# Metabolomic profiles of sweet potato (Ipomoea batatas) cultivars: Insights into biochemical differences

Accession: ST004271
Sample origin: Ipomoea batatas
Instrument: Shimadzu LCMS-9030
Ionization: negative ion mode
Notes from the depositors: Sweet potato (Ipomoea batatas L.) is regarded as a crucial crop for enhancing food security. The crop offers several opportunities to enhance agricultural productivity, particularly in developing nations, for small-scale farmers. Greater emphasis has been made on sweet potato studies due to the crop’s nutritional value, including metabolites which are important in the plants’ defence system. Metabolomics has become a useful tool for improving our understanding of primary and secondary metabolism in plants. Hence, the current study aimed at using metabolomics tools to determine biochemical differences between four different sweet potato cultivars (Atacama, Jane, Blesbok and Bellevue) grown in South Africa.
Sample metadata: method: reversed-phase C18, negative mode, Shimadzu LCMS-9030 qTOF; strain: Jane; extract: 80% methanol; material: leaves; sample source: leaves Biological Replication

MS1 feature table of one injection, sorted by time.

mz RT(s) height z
759.8764 31 1.8e3 -
656.8825 31 1.7e3 1
817.8633 31 1.4e3 -
673.8912 31 1.3e3 -
701.8865 31 1.3e3 -
616.8997 31 1.3e3 1
989.8353 31 1.2e3 1
742.8706 31 1.2e3 1
275.0576 31 1.1e3 -
700.8867 31 1.1e3 -
626.8886 32 2.9e3 -
874.8553 32 2.1e3 -
730.8804 32 2.1e3 -
702.8862 32 1.8e3 1
789.8697 32 1.8e3 1
788.8698 32 1.8e3 -
646.8935 32 1.7e3 1
654.8834 32 1.6e3 -
674.8891 32 1.6e3 1
846.8611 32 1.5e3 1
816.8655 32 1.5e3 2
732.8816 32 1.5e3 1
655.8851 32 1.4e3 -
987.8345 32 1.3e3 -
844.8563 32 1.3e3 -
931.8451 32 1.2e3 1
787.8722 32 1.2e3 -
729.8817 32 1.2e3 -
645.8949 32 1.2e3 -
402.9175 32 2.6e3 -
731.8802 32 1.9e3 -
873.8541 32 1.9e3 -
902.8486 32 1.9e3 1
901.8475 32 1.4e3 -
714.8722 32 1.1e3 -
815.8664 32 1.1e3 -
988.8292 32 1.5e3 -
670.8646 32 2.7e3 -
557.8870 32 3.9e3 -
644.8666 32 2.2e3 -
624.8622 32 1.9e3 -
511.8859 32 1.7e3 -
754.8245 32 1.7e3 -
728.8303 32 1.5e3 -
673.8649 32 1.4e3 -
710.8351 32 1.3e3 -
596.8668 32 1.1e3 -
871.8353 32 1.1e3 -
642.8481 33 2.9e3 -
396.9003 33 2.9e3 -
470.9008 33 2.7e3 1
640.8477 33 2.4e3 1
526.8674 33 2.0e3 1
668.8425 33 1.7e3 1
398.8990 33 1.5e3 -
625.8688 33 1.3e3 -
288.9366 33 1.3e3 -
476.8582 33 1.3e3 -
276.9560 33 3.6e3 -
510.8799 33 3.2e3 -
278.9156 33 1.6e3 -
538.8891 33 1.5e3 1
303.9117 33 1.4e3 -
397.9032 33 1.3e3 -
424.9083 33 4.1e3 1
356.9207 33 3.2e3 1
638.8239 33 3.1e3 1
446.8392 33 1.5e3 -
612.8272 33 1.5e3 -
130.9833 33 1.5e3 -
808.7544 33 1.4e3 -
401.0655 33 1.3e3 -
362.8779 33 1.3e3 -
622.8508 33 1.3e3 1
560.8194 33 1.2e3 -
706.8107 33 1.0e3 -
524.8434 33 4.1e3 1
508.8702 33 2.3e3 -
722.7852 33 2.0e3 1
382.1362 33 1.6e3 -
444.8797 33 1.5e3 -
562.8166 33 1.5e3 -
646.7780 33 1.2e3 -
678.7956 33 1.1e3 -
226.9658 33 4.3e3 1
608.8049 33 2.9e3 1
310.9274 33 2.5e3 -
592.8325 33 2.1e3 1
692.7662 33 1.8e3 1
287.0853 33 1.4e3 -
371.0469 33 1.4e3 -
289.9489 33 1.3e3 -
676.7949 33 1.2e3 -
514.8174 33 1.2e3 -
432.8545 33 1.1e3 -
361.0113 33 1.1e3 -
478.8534 33 1.1e3 -
600.7815 33 1.0e3 -
394.8890 34 2.6e3 1
430.8551 34 1.5e3 -
402.8317 34 1.4e3 -
494.8241 34 1.2e3 -
682.7449 34 1.0e3 -
401.0170 34 1.2e3 -
248.8966 34 1.2e3 -
128.9589 34 3.4e3 -
400.8349 34 2.0e3 -
296.8825 34 1.6e3 -
112.9851 34 1.1e3 -
427.8530 34 1.7e3 -
545.1135 34 2.1e3 1
173.1038 34 1.6e3 -
343.8920 34 1.2e3 -
415.1462 35 3.7e3 -
175.9685 35 1.4e3 -
145.9492 35 1.8e3 -
275.0172 35 1.5e3 -
555.0378 35 1.1e3 -
461.0474 35 3.5e3 1
146.0455 35 2.4e3 -
253.0929 35 2.1e3 -
455.0998 35 1.1e3 -
299.0984 36 3.3e3 1
162.9396 36 3.1e3 -
259.0410 36 1.3e3 -
113.0240 36 1.1e3 -
453.1155 36 3.2e3 -
446.1523 36 2.8e3 -
488.0674 36 2.4e3 -
460.1679 36 1.6e3 -
220.0825 36 1.5e3 -
451.0188 36 1.4e3 -
473.1630 36 1.3e3 -
453.0155 36 1.2e3 -
217.0299 36 4.0e3 -
447.1360 36 2.9e3 -
289.0697 36 1.7e3 -
367.1055 36 1.5e3 -
401.1307 36 1.3e3 -
264.9885 36 1.2e3 -
607.2102 36 3.5e3 1
488.1628 36 1.7e3 -
316.0885 36 1.6e3 -
491.1626 36 1.1e3 -
453.1088 37 4.0e3 -
478.0380 37 2.3e3 1
363.0337 37 2.3e3 -
507.1570 37 2.4e3 -
267.0722 37 1.6e3 -
181.0714 37 1.4e3 -
233.9657 37 1.2e3 -
536.1810 37 1.1e3 -
195.0505 37 1.5e3 -
237.0614 38 1.2e3 -
329.9272 38 2.2e3 -
337.0782 38 1.1e3 -
453.1036 38 4.3e3 -
533.1373 38 1.4e3 -
254.0516 39 3.5e3 1
421.0395 39 2.1e3 -
430.8787 39 1.3e3 -
549.1687 39 1.1e3 -
391.1057 39 2.1e3 -
145.0138 39 1.7e3 -
245.0430 39 1.6e3 -
405.0621 39 1.2e3 -
571.0929 39 2.7e3 -
672.0442 39 1.5e3 -
333.0613 39 3.1e3 -
254.0154 39 2.4e3 -
110.9847 39 1.2e3 -
415.0055 40 1.4e3 -
291.9714 40 2.2e3 -
219.0145 40 1.5e3 -
191.3117 40 1.4e3 -
226.9962 40 1.3e3 -
726.8983 40 1.3e3 -
496.9148 40 2.7e3 -
547.0383 40 2.5e3 -
239.0771 40 2.2e3 -
275.0217 40 1.5e3 -
191.3984 40 1.3e3 -
191.2920 40 1.1e3 -
682.9508 40 1.1e3 -
191.2415 40 1.0e3 -
191.2225 41 1.3e3 -
406.0241 41 1.5e3 -
101.0240 41 1.5e3 -
362.9975 41 4.0e3 -
707.0193 41 1.5e3 -
666.9646 41 1.1e3 -
364.8997 41 1.6e3 -
275.9887 41 1.3e3 -
689.9474 41 1.1e3 -
191.2603 42 1.3e3 -
644.9889 42 1.3e3 -
400.9537 42 1.4e3 -
824.8680 42 1.6e3 -
347.0202 42 1.5e3 -
629.0071 42 1.3e3 -
684.9593 42 1.2e3 -
190.9799 42 1.1e3 -
673.9615 42 1.2e3 -
690.9420 42 1.2e3 -
594.8836 43 2.5e3 -
558.9274 43 1.1e3 -
580.9029 43 1.1e3 -
688.9426 43 4.1e3 -
423.0033 43 3.4e3 1
578.9043 43 2.3e3 -
480.9380 43 1.9e3 -
710.9191 43 1.8e3 -
191.3674 43 1.4e3 -
786.9121 43 1.2e3 -
650.9867 43 3.8e3 -
540.9474 43 3.2e3 -
407.0169 43 1.6e3 -
918.9264 43 1.3e3 -
674.9593 43 1.3e3 -
470.9590 43 1.1e3 -
940.8989 43 1.0e3 -
808.8893 43 1.5e3 -
191.4850 43 1.1e3 -
635.0057 44 2.4e3 1
191.1093 44 1.4e3 -
454.9759 44 1.3e3 -
452.9771 44 1.2e3 -
597.0445 44 1.1e3 -
433.0030 44 3.9e3 -
672.9611 44 3.8e3 -
129.0189 44 3.3e3 -
902.9445 44 1.2e3 -
656.9847 44 1.1e3 -
652.9873 44 1.1e3 -
651.9903 44 1.1e3 -
326.9434 44 3.9e3 -
473.9150 44 2.7e3 1
417.0212 44 2.2e3 -
502.9866 44 1.9e3 -
348.9234 44 1.2e3 -
288.9874 45 1.5e3 -
318.9709 45 1.2e3 -
444.9749 45 2.0e3 -
347.0161 45 1.3e3 -
406.0243 45 2.4e3 -
443.9778 45 1.5e3 -
542.9453 45 1.3e3 -
427.0028 45 1.4e3 -
310.9685 46 1.8e3 -
513.1149 46 1.8e3 -
441.0769 46 1.2e3 -
205.0352 46 2.1e3 -
275.9901 46 1.2e3 -
191.1171 47 1.8e3 -
117.0189 47 1.6e3 -
444.9767 48 1.4e3 -
333.9269 48 1.1e3 -
347.0228 48 1.7e3 -
565.0485 48 1.2e3 -
459.1360 48 1.9e3 -
318.0584 49 1.3e3 -
147.0295 49 2.8e3 -
586.0484 49 1.5e3 1
342.1125 49 1.4e3 -
421.0401 50 1.2e3 -
422.0944 50 1.0e3 -
312.0920 51 1.1e3 -
289.9366 51 1.2e3 -
415.1462 52 1.3e3 -
389.1193 52 1.2e3 -
370.0864 53 1.6e3 -
484.0163 55 1.7e3 -
471.0763 55 1.5e3 -
379.1070 56 1.2e3 -
355.1249 56 1.8e3 -
457.0672 56 1.5e3 -
501.1472 57 1.4e3 -
243.0513 57 2.3e3 -
159.0294 57 2.6e3 -
309.1184 57 2.1e3 -
301.0932 58 1.6e3 -
455.1009 62 1.3e3 -
282.0103 63 1.8e3 -
300.0208 64 2.4e3 -
336.1088 64 1.3e3 -
164.0716 65 3.0e3 -
429.0889 65 2.4e3 -
395.0294 65 3.0e3 1
274.9991 67 1.1e3 -
232.0589 68 1.4e3 -
273.0019 69 2.4e3 -
325.1142 69 1.3e3 -
343.1022 69 1.2e3 -
315.0723 70 1.7e3 -
342.0915 70 1.7e3 -
261.0075 72 1.9e3 -
311.1348 74 1.4e3 -
311.0774 75 1.1e3 -
503.1413 75 3.4e3 1
374.0733 76 1.5e3 -
301.0566 77 2.6e3 1
347.0546 77 1.1e3 -
420.1451 78 1.3e3 -
438.0656 79 1.2e3 -
353.1995 79 2.2e3 -
567.0976 80 1.1e3 -
353.7550 81 1.4e3 -
353.4317 81 1.1e3 -
353.6954 82 1.1e3 -
218.1033 82 2.7e3 -
353.4160 82 1.8e3 -
353.5182 83 1.2e3 -
495.9952 83 2.4e3 -
353.5813 83 1.1e3 -
353.2196 83 3.8e3 -
473.0399 83 2.8e3 -
353.4831 84 1.5e3 -
452.0612 84 1.7e3 -
353.3877 84 1.1e3 -
370.0859 84 1.2e3 -
353.6776 84 1.4e3 -
353.6366 85 1.1e3 -
391.0441 85 3.4e3 -
354.1873 86 1.3e3 -
465.0661 86 2.2e3 -
411.0467 86 2.2e3 -
353.6245 86 1.9e3 -
353.7401 86 1.1e3 -
203.0825 86 3.1e3 -
421.0715 86 2.9e3 -
367.0674 86 1.1e3 -
353.3030 86 1.0e3 -
353.8267 87 1.1e3 -
437.0412 87 2.1e3 -
351.0739 87 1.9e3 1
658.1568 87 1.2e3 -
315.1087 87 2.8e3 1
354.2084 87 2.0e3 -
353.0124 88 1.3e3 1
707.3496 88 1.1e3 -
453.0130 88 2.9e3 -
179.0350 88 2.1e3 -
271.0700 88 1.1e3 -
354.4106 88 1.1e3 -
353.9503 89 1.4e3 -
353.5958 89 1.1e3 -
353.6503 89 1.1e3 -
354.4334 89 1.1e3 -
761.1018 89 1.9e3 -
353.7246 89 1.3e3 -
354.3263 89 1.5e3 -
354.3660 89 1.3e3 2
715.1701 89 1.1e3 -
745.1395 90 3.0e3 -
353.3682 90 1.4e3 -
709.1905 90 3.6e3 1
354.2316 90 1.7e3 -
353.3893 90 1.6e3 -
723.1792 90 1.3e3 -
329.0879 90 1.4e3 -
353.5551 90 1.9e3 -
353.6774 90 1.5e3 -
746.1433 90 1.2e3 -
731.1706 91 2.4e3 1
354.2772 91 1.3e3 3
354.3021 91 1.3e3 -
760.0963 91 2.2e3 -
356.0984 91 2.1e3 -
751.1481 91 2.2e3 1
354.4837 91 1.0e3 -
353.9453 91 1.1e3 -
353.6508 91 1.4e3 -
178.9936 92 3.1e3 -
353.4847 92 1.6e3 -
135.0448 92 1.4e3 -
354.3021 92 1.3e3 3
354.4576 92 1.0e3 -
365.0189 92 2.4e3 -
354.6896 92 1.1e3 -
353.5962 93 1.4e3 -
353.6569 93 1.2e3 -
353.0299 93 1.2e3 -
705.1694 93 1.1e3 -
353.6958 93 1.1e3 -
354.3449 93 1.3e3 -
452.0058 94 1.6e3 -
178.9970 94 2.4e3 -
353.9815 94 1.4e3 -
433.0412 94 1.2e3 -
353.5679 94 1.1e3 -
353.2215 94 3.8e3 -
178.9916 94 2.0e3 -
443.0578 95 2.0e3 -
691.1536 95 1.5e3 -
353.2936 96 1.9e3 -
353.4587 96 1.2e3 -
438.0656 96 1.2e3 -
353.2033 99 3.5e3 -
375.0309 99 2.1e3 -
400.0525 100 1.0e3 -
